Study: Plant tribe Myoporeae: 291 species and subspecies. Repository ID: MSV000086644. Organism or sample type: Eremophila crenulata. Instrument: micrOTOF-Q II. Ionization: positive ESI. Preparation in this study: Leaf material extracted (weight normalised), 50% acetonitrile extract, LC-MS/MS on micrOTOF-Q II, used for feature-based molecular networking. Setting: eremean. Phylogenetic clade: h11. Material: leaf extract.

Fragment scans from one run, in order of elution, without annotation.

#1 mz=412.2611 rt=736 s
71.050; 13
99.079; 8
107.051; 10
109.100; 22
123.118; 11
127.116; 24
131.084; 94
132.089; 13
141.067; 9
143.083; 12
145.098; 11
155.085; 8
157.100; 14
169.101; 9
173.128; 13
183.114; 8
185.133; 34
197.135; 15
213.156; 10
253.200; 28
271.200; 39
272.205; 10
289.210; 12
297.184; 10
299.200; 100
300.205; 25
317.206; 10
359.209; 11

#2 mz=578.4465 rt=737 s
179.133; 5
299.200; 6
394.419; 5
542.430; 4
560.446; 61
560.620; 7
561.446; 39
562.461; 6
578.452; 100

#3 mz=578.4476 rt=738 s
189.170; 3
317.111; 3
351.233; 4
560.444; 87
561.441; 35
562.440; 7
578.456; 100

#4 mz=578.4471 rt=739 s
247.196; 4
302.243; 6
467.223; 5
472.101; 4
560.441; 85
561.439; 39
561.557; 14
562.461; 6
578.455; 100

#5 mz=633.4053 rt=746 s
81.070; 5
109.099; 8
145.099; 6
161.104; 5
175.071; 6
175.119; 5
185.128; 4
187.079; 5
191.141; 6
197.138; 5
215.144; 7
229.117; 6
243.146; 5
243.206; 7
253.193; 25
254.209; 7
261.151; 6
263.176; 7
269.192; 4
271.203; 39
272.205; 7
281.186; 27
282.190; 13
299.087; 4
299.199; 100
300.200; 16
317.209; 24
318.215; 8

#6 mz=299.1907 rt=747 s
67.053; 26
69.071; 22
81.067; 39
93.068; 42
95.085; 47
105.067; 48
107.085; 39
109.100; 41
119.084; 37
121.064; 19
121.101; 24
129.072; 26
131.085; 23
143.084; 25
145.101; 52
147.112; 27
155.085; 19
157.101; 30
159.113; 25
169.100; 19
173.131; 21
183.121; 21
185.130; 20
187.109; 24
187.144; 26
197.129; 27
253.196; 38
286.046; 100

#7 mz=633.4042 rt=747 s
95.087; 4
175.075; 4
175.109; 7
185.136; 4
187.146; 4
189.126; 5
197.131; 6
201.086; 5
203.139; 5
215.142; 7
231.134; 4
243.136; 12
243.207; 12
253.195; 16
254.193; 10
261.149; 8
263.176; 10
271.204; 37
272.212; 9
281.189; 41
282.191; 10
287.203; 4
299.200; 100
300.200; 28
301.204; 4
317.211; 31
318.213; 7
319.201; 4

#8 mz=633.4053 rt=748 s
95.083; 6
109.099; 9
123.118; 5
133.097; 6
143.086; 5
145.101; 6
171.117; 6
175.105; 8
187.075; 5
187.118; 7
187.143; 6
197.134; 6
243.134; 11
243.209; 10
253.193; 22
254.195; 6
261.146; 7
263.179; 12
271.203; 53
272.210; 10
281.190; 46
282.193; 10
299.199; 100
300.201; 22
301.208; 5
317.210; 36
318.211; 12
419.235; 5

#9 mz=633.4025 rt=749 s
81.069; 4
95.083; 5
109.100; 10
129.071; 4
135.079; 4
159.117; 5
171.111; 4
173.097; 5
185.133; 5
187.074; 4
187.145; 6
189.122; 3
197.135; 5
215.136; 7
231.139; 4
243.138; 7
243.211; 12
253.196; 21
261.149; 10
263.177; 6
271.205; 39
272.212; 9
281.190; 34
282.198; 5
299.198; 100
300.202; 30
317.211; 33
318.210; 6

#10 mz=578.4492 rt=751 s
520.414; 9
559.230; 5
560.443; 34
561.430; 18
578.454; 100

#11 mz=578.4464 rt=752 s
520.464; 13
521.552; 10
560.443; 100
561.436; 54
561.528; 19
562.685; 11

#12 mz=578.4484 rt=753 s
288.253; 2
297.223; 3
321.195; 2
390.856; 2
520.412; 3
560.356; 3
560.438; 20
561.445; 10
561.535; 4
578.456; 100

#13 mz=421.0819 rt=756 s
109.099; 5
121.033; 12
245.116; 6
286.044; 16
301.068; 100
301.155; 13
302.071; 16
389.270; 6

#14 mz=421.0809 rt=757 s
121.030; 5
191.101; 6
201.061; 5
286.040; 7
301.069; 100
302.073; 11
421.086; 30

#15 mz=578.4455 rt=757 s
230.204; 2
240.152; 2
503.155; 2
520.404; 3
560.440; 14
561.481; 4
562.445; 3
578.454; 100

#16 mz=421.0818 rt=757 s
121.027; 14
239.105; 5
286.044; 12
287.049; 5
301.071; 100
301.185; 5
302.074; 15
302.121; 11
303.069; 4
369.284; 6

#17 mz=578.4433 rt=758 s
145.093; 17
309.084; 14
502.432; 17
520.419; 19
533.315; 21
560.446; 100
561.444; 49

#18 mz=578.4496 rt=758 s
135.142; 2
451.181; 2
520.407; 2
521.410; 2
560.462; 10
561.449; 4
578.451; 100

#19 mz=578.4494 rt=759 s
302.232; 2
513.284; 2
519.251; 2
520.395; 5
538.517; 2
560.437; 5
560.514; 3
561.456; 3
561.503; 4
576.505; 2
578.454; 100

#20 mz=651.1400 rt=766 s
243.145; 5
243.211; 6
245.173; 6
277.109; 5
285.212; 5
293.169; 6
299.197; 7
300.249; 5
315.167; 6
315.198; 7
317.203; 6
319.255; 6
337.067; 100
338.072; 21
339.062; 5
355.141; 7
527.879; 5
588.483; 7
615.260; 6
631.433; 5
632.372; 5
633.408; 12

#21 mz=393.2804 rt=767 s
213.121; 4
292.202; 3
293.198; 4
302.188; 3
330.253; 4
376.085; 4
376.259; 100
377.260; 24
378.266; 3

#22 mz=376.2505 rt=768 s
208.141; 22
209.127; 61
219.130; 29
259.181; 28
275.169; 40
292.204; 100
293.193; 48
294.195; 39
300.204; 23
302.184; 66
303.182; 30
358.248; 20

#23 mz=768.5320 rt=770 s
376.257; 100
377.263; 18
393.286; 60
394.289; 18
395.281; 5
514.599; 2

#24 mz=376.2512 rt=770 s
126.053; 5
209.126; 47
210.120; 6
218.133; 10
275.178; 15
276.180; 5
292.201; 75
293.187; 64
294.185; 15
302.187; 100
303.188; 21
358.249; 21

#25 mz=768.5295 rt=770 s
376.257; 100
377.260; 26
378.267; 3
393.283; 72
394.285; 20
395.281; 3

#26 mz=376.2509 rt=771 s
208.146; 4
209.127; 36
210.121; 6
218.130; 8
275.176; 14
292.200; 73
293.185; 73
294.187; 11
302.184; 100
303.190; 26
358.250; 19
359.247; 6

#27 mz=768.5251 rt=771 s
376.257; 100
377.262; 23
378.262; 3
393.284; 67
394.285; 20
395.286; 2

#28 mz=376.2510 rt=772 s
125.070; 5
126.056; 5
209.128; 36
210.127; 6
218.128; 9
219.115; 4
275.174; 15
292.200; 76
293.186; 73
294.187; 19
302.185; 100
303.188; 17
358.248; 16
359.252; 6

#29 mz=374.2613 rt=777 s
109.098; 7
121.101; 9
125.961; 7
131.045; 8
133.099; 10
208.146; 9
209.130; 14
275.171; 9
292.201; 62
293.189; 53
294.187; 11
302.184; 100
303.194; 7
358.261; 15
370.870; 6

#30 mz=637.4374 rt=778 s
95.083; 13
109.100; 12
123.110; 8
131.085; 11
137.131; 8
143.087; 53
145.099; 11
157.099; 12
159.117; 10
173.131; 25
175.076; 8
189.093; 33
199.149; 30
203.106; 18
205.126; 10
217.122; 13
219.138; 10
231.133; 7
233.161; 9
245.155; 30
246.156; 8
255.212; 74
256.216; 13
265.197; 11
273.220; 10
283.206; 20
301.216; 100
302.213; 21
